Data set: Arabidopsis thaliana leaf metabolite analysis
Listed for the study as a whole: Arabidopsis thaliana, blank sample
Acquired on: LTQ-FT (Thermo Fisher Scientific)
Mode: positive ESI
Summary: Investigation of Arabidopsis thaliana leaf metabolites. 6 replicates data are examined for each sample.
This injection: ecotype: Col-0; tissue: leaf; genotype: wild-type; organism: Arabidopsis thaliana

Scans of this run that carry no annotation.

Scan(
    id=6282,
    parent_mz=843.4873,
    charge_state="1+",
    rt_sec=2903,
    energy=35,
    peaks={439.116: 3, 453.278: 7, 533.281: 100, 534.344: 23, 551.273: 93, 552.244: 17, 681.405: 4, 731.308: 5, 745.401: 6, 746.474: 2}
)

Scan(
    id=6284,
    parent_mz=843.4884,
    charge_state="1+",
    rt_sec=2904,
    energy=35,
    peaks={439.270: 3, 453.305: 6, 533.262: 100, 534.273: 23, 551.245: 94, 552.346: 22, 681.441: 4, 731.394: 4, 745.328: 10, 746.443: 3}
)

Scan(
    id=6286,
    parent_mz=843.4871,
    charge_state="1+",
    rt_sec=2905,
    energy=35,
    peaks={439.341: 4, 453.240: 7, 533.214: 88, 534.277: 21, 551.275: 100, 552.300: 27, 731.406: 5, 745.403: 8, 746.359: 3}
)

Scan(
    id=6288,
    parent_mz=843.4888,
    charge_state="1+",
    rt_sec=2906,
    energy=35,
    peaks={439.347: 4, 453.243: 6, 533.272: 77, 534.368: 18, 551.310: 100, 552.279: 24, 681.489: 3, 731.324: 4, 745.359: 7, 746.457: 2}
)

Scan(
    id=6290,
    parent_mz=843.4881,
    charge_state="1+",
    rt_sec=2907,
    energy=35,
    peaks={439.256: 4, 453.329: 8, 533.241: 78, 534.220: 18, 551.265: 100, 552.281: 22, 553.357: 2, 681.497: 3, 731.581: 3, 745.421: 8}
)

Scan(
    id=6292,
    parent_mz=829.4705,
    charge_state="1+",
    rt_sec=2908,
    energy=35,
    peaks={505.252: 100, 506.371: 21, 533.193: 4, 537.248: 5, 565.336: 55, 566.379: 14, 667.521: 3, 797.582: 3}
)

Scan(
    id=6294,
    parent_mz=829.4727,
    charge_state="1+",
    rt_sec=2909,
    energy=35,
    peaks={505.259: 100, 506.297: 23, 533.322: 4, 537.241: 6, 565.235: 55, 566.251: 13, 797.503: 3}
)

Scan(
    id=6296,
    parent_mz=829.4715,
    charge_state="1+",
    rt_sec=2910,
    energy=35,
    peaks={505.248: 100, 506.273: 20, 533.240: 4, 537.235: 6, 565.258: 55, 566.307: 15, 667.370: 3}
)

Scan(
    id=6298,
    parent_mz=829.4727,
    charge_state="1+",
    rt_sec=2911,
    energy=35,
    peaks={505.213: 100, 506.222: 18, 533.278: 5, 537.321: 8, 565.308: 52, 566.388: 11, 667.434: 2}
)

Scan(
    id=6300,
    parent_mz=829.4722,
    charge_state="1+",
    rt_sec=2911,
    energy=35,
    peaks={505.220: 100, 506.179: 21, 533.172: 5, 537.254: 7, 565.290: 48, 566.383: 13, 667.385: 3}
)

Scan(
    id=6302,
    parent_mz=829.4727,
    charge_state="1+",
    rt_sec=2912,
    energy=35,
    peaks={505.235: 100, 506.193: 20, 533.266: 7, 537.229: 10, 565.260: 52, 566.275: 16, 667.269: 3}
)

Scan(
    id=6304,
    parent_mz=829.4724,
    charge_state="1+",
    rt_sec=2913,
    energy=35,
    peaks={505.231: 100, 506.237: 23, 533.333: 6, 537.291: 11, 538.278: 2, 565.302: 51, 566.334: 16, 667.463: 3}
)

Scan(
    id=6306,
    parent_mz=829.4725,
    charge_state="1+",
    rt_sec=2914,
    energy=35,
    peaks={505.202: 100, 506.243: 19, 533.308: 7, 534.284: 3, 537.279: 14, 538.290: 4, 565.279: 51, 566.318: 13, 667.496: 3}
)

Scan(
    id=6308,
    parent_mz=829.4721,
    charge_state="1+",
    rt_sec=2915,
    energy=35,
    peaks={505.206: 100, 506.194: 21, 533.267: 9, 537.268: 17, 538.342: 5, 565.298: 54, 566.347: 13, 667.427: 2, 797.364: 3}
)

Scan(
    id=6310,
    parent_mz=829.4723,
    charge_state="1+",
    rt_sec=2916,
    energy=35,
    peaks={505.270: 100, 506.220: 20, 533.247: 13, 534.302: 3, 537.203: 32, 538.226: 6, 565.254: 52, 566.408: 15, 667.377: 3, 797.290: 2}
)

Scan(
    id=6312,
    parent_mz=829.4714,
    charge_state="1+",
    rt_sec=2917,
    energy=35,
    peaks={505.210: 100, 506.268: 25, 533.248: 19, 534.238: 5, 537.246: 39, 538.221: 8, 565.265: 55, 566.439: 18, 667.396: 3, 797.423: 2}
)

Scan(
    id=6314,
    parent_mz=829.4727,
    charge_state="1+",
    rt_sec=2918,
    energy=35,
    peaks={505.252: 100, 506.360: 19, 533.250: 31, 534.217: 9, 537.245: 70, 538.233: 17, 565.269: 56, 566.365: 17, 667.310: 5, 797.409: 3}
)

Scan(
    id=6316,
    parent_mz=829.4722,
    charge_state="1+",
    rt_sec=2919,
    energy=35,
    peaks={315.164: 2, 505.244: 90, 506.373: 19, 533.267: 45, 534.347: 11, 537.211: 100, 538.257: 25, 565.270: 52, 566.245: 10, 583.416: 2, 667.414: 4, 797.486: 2}
)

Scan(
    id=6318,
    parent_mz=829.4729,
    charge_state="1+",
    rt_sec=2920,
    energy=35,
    peaks={505.218: 54, 506.279: 14, 533.296: 45, 534.329: 10, 537.264: 100, 538.341: 25, 565.235: 27, 566.235: 8, 667.523: 4}
)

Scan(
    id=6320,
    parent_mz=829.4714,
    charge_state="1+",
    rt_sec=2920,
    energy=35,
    peaks={505.237: 42, 506.259: 8, 533.255: 43, 534.304: 10, 537.263: 100, 538.289: 25, 565.271: 22, 566.324: 6, 667.380: 3, 797.440: 3}
)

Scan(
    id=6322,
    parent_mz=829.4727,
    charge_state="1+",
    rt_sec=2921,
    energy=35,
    peaks={505.224: 29, 506.240: 7, 533.224: 40, 534.307: 12, 537.275: 100, 538.376: 27, 565.279: 16, 566.292: 3, 667.393: 3}
)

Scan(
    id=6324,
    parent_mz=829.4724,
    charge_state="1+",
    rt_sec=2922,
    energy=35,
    peaks={505.296: 16, 506.327: 5, 533.377: 41, 534.421: 7, 537.226: 100, 538.301: 19, 565.217: 7, 667.402: 3}
)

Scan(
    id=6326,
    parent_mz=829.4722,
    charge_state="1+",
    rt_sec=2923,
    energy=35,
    peaks={505.283: 15, 506.247: 4, 533.278: 41, 534.289: 11, 537.235: 100, 538.198: 22, 565.195: 8, 566.303: 3, 667.412: 3}
)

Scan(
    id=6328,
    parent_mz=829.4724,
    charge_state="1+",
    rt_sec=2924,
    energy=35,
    peaks={505.226: 15, 506.310: 3, 533.243: 46, 534.351: 11, 537.294: 100, 538.281: 24, 565.366: 7, 667.546: 3}
)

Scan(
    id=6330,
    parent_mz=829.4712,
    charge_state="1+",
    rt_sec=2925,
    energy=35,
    peaks={505.184: 14, 533.276: 43, 534.276: 12, 537.257: 100, 538.212: 23, 565.267: 7, 667.427: 3}
)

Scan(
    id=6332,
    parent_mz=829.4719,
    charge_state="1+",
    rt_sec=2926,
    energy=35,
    peaks={505.283: 13, 506.459: 3, 533.240: 44, 534.289: 8, 537.253: 100, 538.353: 25, 565.411: 6, 566.409: 2, 667.337: 2}
)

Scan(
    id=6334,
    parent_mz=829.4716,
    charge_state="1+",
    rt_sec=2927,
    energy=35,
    peaks={505.162: 15, 506.303: 3, 533.224: 44, 534.288: 11, 537.278: 100, 538.362: 23, 565.307: 9, 566.311: 3}
)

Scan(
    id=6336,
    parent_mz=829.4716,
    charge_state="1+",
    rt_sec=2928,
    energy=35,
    peaks={505.245: 18, 506.299: 3, 533.249: 41, 534.336: 9, 537.244: 100, 538.283: 21, 565.236: 9, 566.271: 3, 667.483: 3}
)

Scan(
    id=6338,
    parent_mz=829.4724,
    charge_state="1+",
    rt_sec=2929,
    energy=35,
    peaks={505.228: 19, 506.153: 4, 533.260: 40, 534.362: 10, 537.273: 100, 538.293: 22, 565.254: 11, 566.398: 3, 667.401: 3}
)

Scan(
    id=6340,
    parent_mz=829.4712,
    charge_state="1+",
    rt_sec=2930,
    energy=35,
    peaks={505.232: 19, 506.311: 4, 533.300: 38, 534.258: 9, 537.266: 100, 538.326: 23, 565.296: 11, 566.358: 3, 667.503: 2}
)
